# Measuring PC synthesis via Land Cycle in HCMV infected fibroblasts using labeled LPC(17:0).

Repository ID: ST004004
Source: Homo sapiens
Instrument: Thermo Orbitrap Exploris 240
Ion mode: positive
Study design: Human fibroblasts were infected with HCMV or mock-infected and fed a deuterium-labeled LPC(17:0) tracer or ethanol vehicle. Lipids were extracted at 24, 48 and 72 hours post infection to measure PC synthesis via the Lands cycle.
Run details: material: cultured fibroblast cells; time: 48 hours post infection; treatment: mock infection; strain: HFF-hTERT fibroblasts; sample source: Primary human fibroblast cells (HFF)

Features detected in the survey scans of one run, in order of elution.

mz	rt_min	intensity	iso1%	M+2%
662.5716	8.67	6.0e5	37	-
860.6936	8.67	4.0e5	52	-
838.7114	8.67	3.9e5	51	-
750.5425	8.67	3.5e5	48	-
721.5944	8.67	1.8e5	-	-
713.5864	8.67	1.3e5	-	-
930.6539	8.67	1.3e5	-	-
714.5891	8.67	1.0e5	-	-
791.6581	8.67	8.4e4	-	-
917.6814	8.67	7.5e4	-	-
551.3709	8.67	5.9e4	-	-
504.3128	8.67	5.0e4	-	-
667.5269	8.68	4.0e5	37	-
565.5188	8.68	3.0e5	35	-
746.6654	8.68	2.5e5	44	-
605.5113	8.68	2.5e5	30	-
684.6496	8.68	1.3e5	53	-
645.5447	8.68	1.2e5	-	-
850.6838	8.68	8.9e4	-	-
441.2978	8.68	7.1e4	-	-
806.6030	8.71	1.1e5	64	-
946.6861	8.71	6.6e4	-	-
784.6208	8.72	2.5e5	72	21
808.6653	8.72	2.0e5	46	-
790.6543	8.72	1.4e5	-	-
916.6775	8.72	1.4e5	-	-
924.7040	8.72	8.2e4	-	-
654.6179	8.72	7.7e4	-	-
672.6289	8.72	7.5e4	-	-
892.7583	8.72	7.5e4	-	-
221.1172	8.72	6.6e4	-	-
880.6774	8.73	1.0e5	-	-
846.6805	8.73	1.0e5	54	-
1024.7623	8.73	6.8e4	-	-
706.6128	8.75	5.1e5	50	-
689.5868	8.75	1.8e5	-	-
790.7063	8.75	1.2e5	-	-
688.5870	8.75	1.0e5	-	-
626.5715	8.75	7.5e4	-	-
711.5684	8.75	6.7e4	-	-
748.5270	8.75	6.6e4	-	-
288.9218	8.75	6.2e4	-	-
858.5234	8.75	4.9e4	-	-
814.7109	8.76	2.8e5	-	-
836.6936	8.76	2.4e5	-	-
642.6179	8.78	1.3e5	-	-
660.6284	8.78	1.3e5	-	-
490.3893	8.78	6.1e4	-	-
802.6315	8.79	6.0e5	53	12
893.6810	8.79	2.2e5	34	-
824.6133	8.79	2.0e5	57	-
846.5949	8.79	9.8e4	-	-
838.1820	8.79	7.3e4	-	-
405.2101	8.79	5.1e4	-	-
681.6022	8.80	5.2e5	30	-
906.6713	8.80	2.5e5	38	-
874.6519	8.80	1.8e5	-	-
819.7115	8.80	1.1e5	-	-
918.6545	8.80	6.6e4	-	-
716.6395	8.82	6.2e5	45	-
800.7329	8.82	4.2e5	47	-
749.7291	8.82	2.8e5	44	-
648.6093	8.82	2.7e5	54	-
834.6363	8.82	1.9e5	33	-
709.7178	8.82	1.8e5	49	-
922.6584	8.82	1.7e5	71	-
973.6557	8.82	1.4e5	-	-
660.5689	8.82	1.2e5	-	-
637.6321	8.82	7.9e4	-	-
435.3217	8.82	6.2e4	-	-
683.3186	8.82	5.7e4	-	-
586.5921	8.83	2.0e5	-	-
664.6238	8.83	1.5e5	54	-
848.6940	8.83	1.2e5	-	-
872.6102	8.83	9.6e4	-	-
685.4351	8.83	8.8e4	-	-
844.7240	8.83	8.1e4	-	-
427.3692	8.83	7.9e4	-	-
835.6021	8.83	5.6e4	-	-
396.3321	8.83	5.2e4	-	-
663.4956	8.84	6.4e5	47	-
828.6467	8.84	6.1e5	57	-
905.6678	8.84	4.3e5	-	-
724.6445	8.84	3.6e5	62	-
732.6284	8.84	2.7e5	43	-
895.6391	8.84	2.0e5	-	-
577.5171	8.84	1.2e5	-	-
826.7121	8.84	1.1e5	-	-
875.6552	8.84	9.6e4	-	-
740.6394	8.84	9.2e4	-	-
748.6803	8.84	6.0e4	-	-
1194.8172	8.84	5.4e4	-	-
892.6778	8.86	4.4e5	-	-
669.5771	8.86	3.4e5	-	-
850.6287	8.86	2.5e5	47	-
850.6674	8.86	2.4e5	53	-
625.5397	8.86	1.9e5	-	-
715.5088	8.86	1.6e5	-	-
810.6365	8.86	1.2e5	68	-
831.6662	8.86	1.1e5	-	-
899.6510	8.86	1.1e5	72	-
812.6516	8.86	9.1e4	-	-
358.3679	8.86	7.3e4	-	-
282.2790	8.86	6.8e4	-	-
507.3656	8.86	6.5e4	-	-
931.6830	8.86	6.5e4	-	-
735.7331	8.87	7.0e5	48	-
696.6058	8.87	6.9e5	46	-
686.5840	8.87	5.3e5	42	-
863.6962	8.87	3.3e5	45	-
673.6295	8.87	2.9e5	-	-
1295.1442	8.87	2.7e5	93	-
774.7482	8.87	2.7e5	-	-
738.5978	8.87	2.7e5	-	-
692.6658	8.87	2.6e5	44	-
707.7017	8.87	2.2e5	38	-
692.6350	8.87	1.8e5	-	-
695.6101	8.87	1.8e5	-	-
714.6170	8.87	1.7e5	-	-
761.7282	8.87	1.6e5	-	-
793.7551	8.87	1.4e5	-	-
728.5688	8.87	1.1e5	-	-
767.6579	8.87	1.1e5	-	-
726.5425	8.87	1.0e5	-	-
732.5806	8.87	9.0e4	-	-
974.6591	8.87	7.5e4	-	-
751.5457	8.87	7.1e4	-	-
462.2656	8.87	6.4e4	-	-
228.9654	8.87	5.6e4	-	-
612.6074	8.88	6.1e5	47	-
1318.2327	8.88	4.0e5	-	-
721.7173	8.88	1.9e5	-	-
882.6542	8.88	1.1e5	-	-
748.7345	8.88	1.1e5	-	-
712.5807	8.88	1.1e5	-	-
264.2684	8.88	8.9e4	-	-
462.1466	8.88	7.8e4	-	-
850.7478	8.88	7.0e4	-	-
1244.0598	8.90	2.6e5	-	-
826.6681	8.90	2.6e5	52	22
702.5427	8.90	2.5e5	-	-
856.6778	8.90	1.8e5	80	-
733.6982	8.90	9.5e4	-	-
745.7104	8.90	7.9e4	-	-
420.2189	8.90	7.9e4	-	-
822.6807	8.90	7.8e4	-	-
967.6384	8.90	7.0e4	-	-
277.1797	8.90	6.8e4	-	-
484.2753	8.90	5.3e4	-	-
313.2735	8.91	7.0e5	18	-
742.6713	8.91	4.3e5	53	-
687.5137	8.91	3.9e5	55	-
658.5782	8.91	3.4e5	40	-
696.6492	8.91	3.2e5	41	-
597.5450	8.91	2.9e5	38	-
670.6339	8.91	2.7e5	-	-
641.5820	8.91	2.2e5	46	-
704.5037	8.91	2.1e5	-	-
677.4851	8.91	1.9e5	-	-
766.6548	8.91	1.8e5	-	-
628.5870	8.91	1.8e5	-	-
1009.8026	8.91	1.8e5	77	-
663.5332	8.91	1.7e5	-	-
830.6631	8.91	1.5e5	-	-
755.5010	8.91	1.3e5	-	-
665.5689	8.91	1.3e5	-	-
756.6867	8.91	1.2e5	-	-
780.5508	8.91	1.2e5	-	-
784.6652	8.92	1.3e5	48	-
679.4300	8.92	1.1e5	-	-
382.1706	8.92	7.5e4	-	-
312.3260	8.92	5.7e4	-	-
855.6658	8.92	5.1e4	-	-
579.5820	8.94	3.4e5	35	-
286.3014	8.94	6.4e4	-	-
527.3197	8.94	5.9e4	-	-
894.6936	8.95	3.7e5	-	-
918.6934	8.95	1.5e5	80	-
852.6464	8.95	1.1e5	-	-
563.5395	8.95	8.4e4	-	-
776.6526	8.95	7.2e4	-	-
606.6182	8.97	4.5e5	52	-
669.5425	8.97	3.6e5	48	-
603.5327	8.97	1.2e5	-	-
776.5581	8.97	8.8e4	-	-
635.4647	8.97	8.5e4	-	-
840.7014	8.97	7.5e4	-	-
766.5800	8.97	6.6e4	-	-
824.6963	8.97	6.3e4	69	-
725.7492	8.97	5.3e4	-	-
489.4154	8.97	5.3e4	-	-
624.6286	8.98	6.4e5	47	-
664.5873	8.98	4.9e5	46	-
748.6807	8.98	2.2e5	57	-
646.6106	8.98	1.6e5	-	-
339.2892	8.98	1.5e5	-	-
684.5922	8.98	4.9e4	-	-
645.5425	8.99	6.5e5	54	-
605.5503	8.99	4.5e5	40	-
656.6337	8.99	4.4e5	46	-
674.6439	8.99	4.2e5	50	-
724.6810	8.99	4.0e5	63	-
696.6258	8.99	2.2e5	44	-
668.6550	8.99	2.1e5	43	-
660.6137	8.99	1.9e5	-	-
661.5164	8.99	8.4e4	-	-
877.7671	8.99	5.9e4	-	-
691.5268	9.01	1.9e5	40	-
714.6514	9.01	6.8e4	-	-
740.6759	9.02	5.1e5	50	16
509.4564	9.02	4.1e5	43	-
817.7157	9.02	3.8e5	73	23
792.6704	9.02	2.1e5	57	-
752.5581	9.02	2.1e5	62	-
752.6755	9.02	2.0e5	49	-
733.7541	9.02	1.3e5	-	-
654.6156	9.02	1.2e5	-	-
932.6701	9.02	1.2e5	50	-
690.6026	9.02	5.7e4	-	-
902.7195	9.02	5.2e4	-	-
806.5681	9.02	5.0e4	-	-
672.6261	9.03	3.4e5	52	-
895.6967	9.03	2.5e5	-	-
751.7645	9.03	1.7e5	-	-
668.5822	9.03	1.4e5	37	-
839.6982	9.03	9.4e4	-	-
642.6392	9.03	7.1e4	-	-
848.6960	9.03	6.5e4	-	-
810.6809	9.03	5.8e4	-	-
772.2730	9.05	6.0e5	71	41
737.7490	9.05	3.3e5	58	-
862.7095	9.05	1.7e5	59	-
840.7272	9.05	1.3e5	49	-
808.6182	9.05	1.0e5	51	-
876.6829	9.05	8.7e4	-	-
876.7639	9.05	8.4e4	-	-
777.7601	9.05	6.3e4	-	-
691.6032	9.05	6.2e4	-	-
723.7333	9.05	5.0e4	-	-
381.2975	9.05	4.9e4	-	-
786.6361	9.06	2.2e5	43	-
708.6286	9.06	1.4e5	57	-
607.5659	9.06	1.1e5	52	-
623.5760	9.06	8.9e4	-	-
503.3559	9.06	6.9e4	-	-
818.6633	9.06	5.7e4	-	-
642.6029	9.06	5.5e4	-	-
726.6967	9.06	5.1e4	-	-
829.7150	9.08	2.9e5	-	-
770.7227	9.08	5.2e4	-	-
691.5844	9.09	6.3e4	-	-
789.7605	9.09	5.8e4	-	-
851.6963	9.09	5.0e4	-	-
625.2362	9.09	5.0e4	-	-
435.3217	9.09	4.9e4	-	-
644.6338	9.10	5.6e5	44	-
662.6444	9.10	4.6e5	47	-
763.7643	9.10	1.2e5	54	-
442.2951	9.10	6.1e4	-	-
882.6932	9.10	5.6e4	-	-
593.5980	9.10	4.9e4	-	-
844.6781	9.12	5.1e5	57	-
812.6521	9.12	2.4e5	54	12
830.7183	9.12	1.8e5	31	-
802.6678	9.12	1.6e5	56	-
666.6031	9.12	1.4e5	43	-
671.5584	9.12	1.1e5	37	-
834.6341	9.12	9.7e4	51	-
750.6965	9.12	6.7e4	-	-
856.6158	9.12	5.0e4	-	-
593.5503	9.14	4.9e5	43	-
633.5427	9.14	4.3e5	35	-
712.6809	9.14	2.1e5	50	-
628.5872	9.14	1.7e5	50	-
768.7223	9.14	8.9e4	-	-
548.5400	9.14	5.6e4	-	-
649.5917	9.16	4.7e5	51	-
689.5839	9.16	1.5e5	56	-
846.6847	9.16	9.4e4	-	-
828.6918	9.16	5.9e4	-	-
631.6132	9.17	6.5e4	-	-
906.2579	9.19	6.2e5	77	65
441.2977	9.19	5.7e4	-	-
871.6967	9.21	4.9e5	34	-
638.6445	9.21	1.1e5	36	-
722.5266	9.21	5.9e4	-	-
946.6865	9.21	5.5e4	-	-
830.6626	9.23	6.6e5	51	17
852.6443	9.23	2.8e5	65	-
874.6261	9.23	1.4e5	44	-
225.1961	9.25	6.8e4	-	-
762.5272	9.25	5.2e4	-	-
856.6778	9.27	1.8e5	52	-
740.6133	9.27	1.5e5	49	-
749.7483	9.27	1.3e5	-	-
795.7707	9.27	1.0e5	-	-
1048.8135	9.27	8.6e4	-	-
757.6033	9.27	7.0e4	-	-
718.6876	9.27	6.0e4	-	-
730.5850	9.27	5.8e4	-	-
754.5738	9.27	5.4e4	-	-
737.7488	9.28	6.6e5	44	16
614.6231	9.28	4.3e5	56	-
688.5998	9.28	3.4e5	59	-
694.6814	9.28	2.8e5	30	-
776.7641	9.28	2.7e5	-	-
1322.2636	9.28	2.3e5	-	-
852.6830	9.28	2.2e5	-	-
709.7174	9.28	1.8e5	66	-
763.7449	9.28	1.8e5	-	-
675.6453	9.28	1.7e5	-	-
697.6261	9.28	1.7e5	-	-
694.6507	9.28	1.5e5	-	-
716.6325	9.28	1.5e5	57	-
723.7332	9.28	1.2e5	-	-
791.7757	9.28	1.2e5	-	-
690.6555	9.28	1.0e5	-	-
710.6440	9.28	9.2e4	-	-
766.6088	9.28	8.0e4	-	-
829.6870	9.28	7.7e4	-	-
750.5425	9.28	7.5e4	-	-
1030.8035	9.28	7.3e4	-	-
896.6339	9.28	6.0e4	-	-
944.7091	9.28	5.7e4	74	-
402.2083	9.28	5.5e4	-	-
504.3128	9.28	5.4e4	-	-
490.3891	9.28	5.1e4	-	-
447.3469	9.28	5.0e4	-	-
679.4301	9.30	2.7e5	40	-
780.5504	9.30	1.9e5	45	-
1056.8193	9.30	5.2e4	74	-
698.6417	9.32	6.7e5	39	-
777.7798	9.32	2.9e5	56	-
454.3971	9.32	2.9e5	-	-
763.7641	9.32	7.0e4	-	-
769.6735	9.32	6.8e4	-	-
768.6704	9.32	5.7e4	-	-
691.5267	9.34	3.4e5	40	-
752.6753	9.34	2.0e5	51	-
697.6076	9.34	2.0e5	-	-
692.6183	9.34	8.3e4	-	-
743.5402	9.35	1.2e5	-	-
705.5801	9.35	7.2e4	-	-
765.6423	9.35	5.4e4	-	-
1300.1228	9.36	5.7e5	89	40
1037.8340	9.36	4.1e5	58	27
896.7094	9.36	3.3e5	63	-
843.7301	9.36	2.9e5	67	22
920.7089	9.36	2.4e5	55	-
878.6985	9.36	2.3e5	59	-
777.5155	9.36	2.0e5	47	-
853.6862	9.36	1.4e5	-	-
690.5680	9.36	9.7e4	-	-
620.5608	9.36	8.0e4	-	-
794.6859	9.36	8.0e4	-	-
484.2752	9.36	5.6e4	-	-
732.5353	9.38	4.6e5	44	-
705.5163	9.38	4.4e5	52	45
784.7181	9.38	4.2e5	54	-
656.6179	9.38	3.8e5	42	-
783.5321	9.38	3.7e5	59	-
709.5281	9.38	3.1e5	43	-
691.5640	9.38	3.1e5	60	-
728.6553	9.38	2.1e5	-	-
1317.1377	9.38	2.1e5	-	-
769.7067	9.38	2.1e5	-	-
1288.1024	9.38	2.0e5	-	-
1032.8783	9.38	1.8e5	-	-
812.7496	9.38	1.6e5	59	-
700.6248	9.38	1.6e5	-	-
1216.0275	9.38	1.5e5	74	-
1005.7349	9.38	1.4e5	-	-
800.5227	9.38	1.3e5	-	-
1023.7457	9.38	1.3e5	-	-
845.5022	9.38	1.2e5	-	-
851.5196	9.38	1.2e5	-	-
1187.9968	9.38	1.1e5	76	-
814.7101	9.38	1.1e5	-	-
1047.7823	9.38	1.0e5	-	-
783.7230	9.38	1.0e5	-	-
661.6169	9.38	9.3e4	-	-
625.2355	9.38	8.9e4	-	-
258.2701	9.38	8.7e4	-	-
285.2787	9.38	8.3e4	-	-
1245.0624	9.38	7.7e4	-	-
738.5443	9.38	7.7e4	-	-
228.9651	9.38	7.6e4	-	-
865.7117	9.38	6.6e4	-	-
660.5927	9.38	5.8e4	-	-
713.5461	9.39	2.9e5	-	-
685.6152	9.39	2.4e5	-	-
429.1455	9.39	1.3e5	-	-
880.8308	9.39	1.1e5	-	-
885.7126	9.39	7.2e4	-	-
355.0699	9.39	6.8e4	-	-
209.2012	9.39	6.5e4	-	-
335.2792	9.39	6.4e4	-	-
470.3688	9.39	6.3e4	-	-
371.3156	9.39	6.3e4	-	-
755.5927	9.39	6.2e4	-	-
